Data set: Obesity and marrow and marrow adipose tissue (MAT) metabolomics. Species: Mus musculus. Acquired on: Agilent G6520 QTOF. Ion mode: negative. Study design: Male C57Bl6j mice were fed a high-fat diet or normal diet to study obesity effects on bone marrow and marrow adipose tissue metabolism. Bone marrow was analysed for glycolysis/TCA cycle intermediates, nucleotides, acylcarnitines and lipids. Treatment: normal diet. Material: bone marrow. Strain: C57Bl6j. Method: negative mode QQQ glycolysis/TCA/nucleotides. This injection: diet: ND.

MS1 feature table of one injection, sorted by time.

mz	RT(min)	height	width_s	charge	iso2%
175.044	21.46	2.0e3	9	-	-
281.249	21.46	1.7e3	12	-	-
283.266	21.71	3.9e3	27	1	-
128.036	21.71	3.9e3	23	-	-
210.933	21.72	2.8e3	22	-	-
325.021	21.72	1.7e3	22	-	-
488.285	21.72	1.5e3	8	-	-
407.283	21.72	1.4e3	25	-	-
461.271	21.76	3.8e3	22	1	-
154.948	21.76	3.4e3	22	-	-
489.280	21.76	2.4e3	22	-	-
258.923	21.76	2.1e3	23	-	-
207.071	21.76	1.5e3	23	-	-
255.234	21.77	4.8e3	23	1	-
487.285	21.77	4.2e3	22	-	-
160.844	21.77	1.3e3	18	-	-
292.893	21.79	2.3e3	24	-	-
174.953	21.79	1.6e3	22	-	-
191.021	21.79	1.4e3	22	-	-
234.923	21.81	2.4e3	22	1	-
675.253	21.81	1.5e3	12	1	-
470.259	21.81	1.1e3	19	-	-
396.867	21.82	1.1e3	30	-	-
175.044	21.84	3.6e3	22	1	-
558.067	21.84	2.1e3	23	-	-
463.269	21.84	1.7e3	22	-	-
233.926	21.85	2.2e3	25	-	-
503.278	21.85	1.5e3	22	-	-
488.286	21.85	1.3e3	14	-	-
288.911	21.87	4.1e3	22	-	-
364.891	21.89	2.5e3	22	-	-
310.903	21.89	2.1e3	22	-	-
247.042	21.89	2.0e3	24	-	-
433.298	21.90	1.6e3	21	-	-
306.078	21.92	3.2e3	22	-	-
336.900	21.92	1.9e3	22	-	-
247.044	21.92	1.8e3	11	-	-
661.749	21.92	1.4e3	11	1	-
160.841	21.92	1.2e3	10	-	-
312.909	21.94	1.1e3	11	-	-
